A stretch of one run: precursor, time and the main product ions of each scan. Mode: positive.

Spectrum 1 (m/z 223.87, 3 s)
(117.094;3)
(136.871;2)
(152.968;7)
(162.165;3)
(167.953;22)
(180.964;3)
(183.068;3)
(200.181;22)
(200.850;100)

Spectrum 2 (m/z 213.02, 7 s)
(70.950;4)
(83.080;11)
(97.046;14)
(99.010;6)
(115.124;4)
(121.003;19)
(137.072;6)
(138.904;4)
(147.990;6)
(152.890;25)
(156.066;6)
(162.979;9)
(171.142;13)
(177.098;38)
(184.170;4)
(184.932;33)
(189.806;13)
(194.964;100)

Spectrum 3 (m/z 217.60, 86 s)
(82.981;31)
(105.100;11)
(128.922;18)
(132.995;28)
(142.968;28)
(146.995;71)
(155.156;100)
(158.006;11)
(160.812;19)
(170.979;18)
(173.125;63)
(175.158;19)
(187.841;13)
(189.129;26)
(194.877;24)
(199.084;92)
(200.008;34)
(203.236;37)

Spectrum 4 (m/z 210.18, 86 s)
(97.042;12)
(98.856;21)
(107.053;13)
(110.084;12)
(140.928;9)
(147.995;11)
(150.040;8)
(150.993;6)
(154.025;9)
(164.157;24)
(167.171;23)
(168.200;100)
(177.880;11)
(182.196;20)
(186.866;57)
(192.032;28)
(192.929;24)
(196.168;10)

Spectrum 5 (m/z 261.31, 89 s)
(105.050;5)
(112.966;7)
(125.137;5)
(126.015;5)
(128.990;4)
(187.178;4)
(190.211;7)
(201.038;8)
(202.841;14)
(215.037;23)
(217.113;12)
(221.004;4)
(229.775;21)
(230.972;5)
(233.157;5)
(237.880;5)
(243.017;100)
(243.953;15)

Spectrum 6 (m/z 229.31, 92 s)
(104.899;11)
(112.922;38)
(125.033;7)
(130.140;16)
(137.048;11)
(151.062;47)
(155.066;19)
(166.042;6)
(166.975;7)
(171.062;100)
(172.873;39)
(183.029;26)
(185.038;10)
(185.932;4)
(199.145;7)
(201.049;7)
(211.007;74)
(212.116;7)

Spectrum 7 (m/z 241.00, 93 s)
(123.090;9)
(125.880;7)
(141.014;6)
(143.169;6)
(155.139;13)
(157.186;5)
(169.051;18)
(181.158;21)
(182.942;28)
(185.120;8)
(197.990;6)
(198.978;11)
(208.866;11)
(210.795;5)
(219.901;10)
(220.746;9)
(223.171;100)
(224.083;19)

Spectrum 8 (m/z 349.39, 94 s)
(212.992;100)
(233.109;3)
(261.235;2)
(280.960;37)
(290.914;4)
(305.163;8)
(306.192;2)
(318.896;2)
(320.198;2)
(331.079;17)
(332.246;4)

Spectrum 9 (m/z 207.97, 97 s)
(70.054;7)
(78.951;5)
(86.966;100)
(87.889;18)
(91.077;5)
(121.963;13)
(124.081;4)
(146.024;49)
(148.014;10)
(149.974;27)
(152.042;6)
(164.044;6)
(166.958;7)
(178.014;5)
(190.031;38)
(190.811;5)
(196.137;19)
(199.081;12)

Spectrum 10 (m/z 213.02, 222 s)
(83.035;5)
(92.949;19)
(95.100;6)
(97.031;22)
(104.967;6)
(110.936;11)
(119.115;12)
(121.082;5)
(129.085;15)
(152.905;14)
(155.124;8)
(170.993;29)
(179.096;11)
(185.046;19)
(192.802;9)
(195.215;100)
(198.957;9)
(210.048;15)

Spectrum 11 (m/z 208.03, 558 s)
(79.062;11)
(96.092;13)
(105.039;17)
(119.982;9)
(127.918;5)
(134.092;44)
(146.054;25)
(150.991;22)
(152.007;15)
(161.992;22)
(164.025;16)
(180.185;67)
(184.856;100)
(190.133;85)
(190.821;8)

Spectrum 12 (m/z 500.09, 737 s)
(228.056;14)
(229.888;13)
(255.139;13)
(273.216;100)
(364.056;23)
(370.088;85)
(399.207;11)
(425.110;17)
(450.317;13)
(460.484;19)
(467.986;11)
(476.830;12)
(478.002;13)
(481.426;11)
(482.290;54)
(483.164;93)
(484.539;25)
(491.915;11)

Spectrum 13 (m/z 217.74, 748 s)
(109.113;27)
(113.985;12)
(117.986;10)
(133.140;45)
(143.914;7)
(146.855;39)
(155.084;66)
(159.074;30)
(161.091;48)
(189.020;47)
(189.825;6)
(190.780;12)
(199.236;100)
(200.255;32)
(201.247;20)
(202.215;21)
(203.202;28)
(206.005;26)

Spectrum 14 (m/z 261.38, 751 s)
(81.092;7)
(120.841;10)
(139.073;38)
(157.077;7)
(163.009;6)
(183.187;6)
(198.240;8)
(200.980;24)
(205.076;16)
(215.093;9)
(218.179;50)
(219.145;13)
(228.938;14)
(233.204;21)
(240.017;9)
(243.175;100)
(247.040;13)
(259.809;13)

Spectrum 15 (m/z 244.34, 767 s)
(98.115;3)
(108.941;4)
(143.067;3)
(147.185;2)
(150.892;16)
(159.951;3)
(187.106;4)
(188.117;11)
(202.242;2)
(222.876;5)
(226.156;100)
(235.966;6)
(238.759;4)

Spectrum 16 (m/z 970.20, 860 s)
(771.193;20)
(797.457;23)
(815.929;15)
(824.037;100)
(824.775;31)
(837.401;16)
(851.748;22)
(853.056;17)
(856.085;17)
(856.868;10)
(883.859;11)
(907.882;14)
(932.030;18)
(934.219;14)
(936.740;11)
(937.405;19)
(951.764;19)
(952.607;81)

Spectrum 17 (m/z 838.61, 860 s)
(370.252;32)
(463.346;89)
(464.452;23)
(469.331;96)
(479.279;44)
(483.313;57)
(493.379;25)
(520.392;35)
(548.259;27)
(611.378;100)
(612.440;32)
(625.384;73)
(723.906;26)
(724.583;53)
(725.490;23)
(738.453;36)
(752.470;36)
(766.531;24)

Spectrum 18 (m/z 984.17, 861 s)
(431.487;5)
(543.003;7)
(560.464;6)
(662.354;5)
(690.443;16)
(706.234;6)
(708.498;23)
(735.400;6)
(823.462;19)
(849.223;5)
(867.360;100)
(868.654;9)
(884.732;6)
(885.451;26)
(886.445;4)
(938.446;7)
(948.584;6)
(966.573;24)

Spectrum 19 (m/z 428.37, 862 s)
(252.047;4)
(314.322;18)
(321.284;4)
(328.267;2)
(362.305;3)
(370.913;100)
(371.985;10)
(377.988;22)
(378.872;2)
(385.012;6)
(398.278;2)
(413.938;9)
(419.088;8)

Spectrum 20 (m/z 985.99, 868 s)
(543.567;5)
(544.492;6)
(561.409;5)
(663.087;5)
(691.338;15)
(706.444;6)
(708.476;9)
(709.397;7)
(824.525;7)
(850.453;6)
(867.265;7)
(868.387;100)
(869.495;23)
(885.322;6)
(886.444;28)
(966.895;6)
(967.544;27)
(968.406;7)

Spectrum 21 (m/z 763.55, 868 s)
(311.231;3)
(335.089;3)
(363.271;2)
(561.330;4)
(577.364;3)
(619.368;7)
(637.245;19)
(655.226;62)
(673.252;81)
(690.689;8)
(691.349;79)
(708.564;6)
(709.301;68)
(727.178;82)
(731.506;2)
(745.197;100)

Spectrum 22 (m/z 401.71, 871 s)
(318.360;9)
(325.115;3)
(327.345;24)
(334.384;4)
(336.390;19)
(365.203;27)
(365.914;12)
(374.277;100)
(375.012;37)
(383.273;94)
(383.921;29)
(392.244;17)
(392.867;9)

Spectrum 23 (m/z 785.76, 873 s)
(655.570;6)
(673.638;18)
(674.607;7)
(749.707;7)
(750.738;5)
(767.661;100)
(768.605;40)

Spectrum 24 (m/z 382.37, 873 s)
(134.954;9)
(172.971;12)
(183.157;18)
(209.986;10)
(269.315;14)
(280.217;43)
(284.332;8)
(303.229;9)
(308.264;16)
(323.016;27)
(326.387;10)
(352.425;16)
(358.248;8)
(364.349;85)
(365.162;15)
(371.030;27)
(373.374;100)
(374.053;20)

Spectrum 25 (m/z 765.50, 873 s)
(311.317;2)
(602.491;2)
(620.390;7)
(637.747;4)
(638.401;12)
(655.542;4)
(656.317;35)
(657.304;6)
(674.209;73)
(675.285;8)
(692.235;82)
(693.355;12)
(710.218;71)
(711.390;8)
(728.282;79)
(729.488;8)
(746.229;100)
(747.307;14)

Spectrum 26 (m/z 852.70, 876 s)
(378.322;21)
(384.306;28)
(463.326;87)
(477.388;33)
(483.334;79)
(490.351;21)
(493.347;27)
(497.337;74)
(507.322;40)
(534.379;100)
(535.446;24)
(562.276;35)
(625.440;68)
(639.417;84)
(640.505;21)
(738.485;99)
(739.542;26)
(766.488;58)

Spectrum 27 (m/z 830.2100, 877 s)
(367.358;18)
(370.832;25)
(397.337;20)
(420.883;22)
(428.505;28)
(434.834;23)
(449.887;100)
(451.053;26)
(601.283;14)
(687.731;19)
(758.505;16)
(786.634;20)
(794.433;29)
(795.824;15)
(811.408;42)
(812.415;23)
(813.390;32)
(820.553;26)

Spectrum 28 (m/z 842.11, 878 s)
(378.126;8)
(427.700;67)
(428.417;14)
(434.149;10)
(434.800;100)
(435.446;18)
(466.424;5)
(483.579;7)
(484.395;8)
(485.408;11)
(613.501;8)
(710.449;6)
(712.443;6)
(727.424;24)
(755.260;10)
(805.704;5)
(824.070;17)
(824.816;11)

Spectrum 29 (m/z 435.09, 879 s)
(258.850;2)
(321.248;15)
(321.959;6)
(335.342;2)
(369.147;3)
(377.787;100)
(378.436;47)
(382.893;3)
(391.826;4)
(392.437;4)
(405.176;3)
(420.876;7)
(426.021;9)
(427.092;3)

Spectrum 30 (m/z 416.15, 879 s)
(231.173;4)
(264.749;8)
(296.911;5)
(319.783;12)
(339.289;6)
(354.259;8)
(362.024;9)
(366.207;4)
(370.423;5)
(373.704;5)
(379.247;7)
(380.290;100)
(384.152;12)
(386.793;9)
(397.669;21)
(398.415;5)
(400.235;4)
(406.873;33)

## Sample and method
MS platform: LTQ Advantage Max spectrometer
Study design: Purified secondary metabolites from marine cyanobacteria were analysed by mass spectrometry, apparently as reference spectra for a molecular networking library. The runs are individual compounds, not a comparative experiment.
Run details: run type: standard; method: LTQ Advantage Max
Title: Cyanobacteria, secondary metabolites
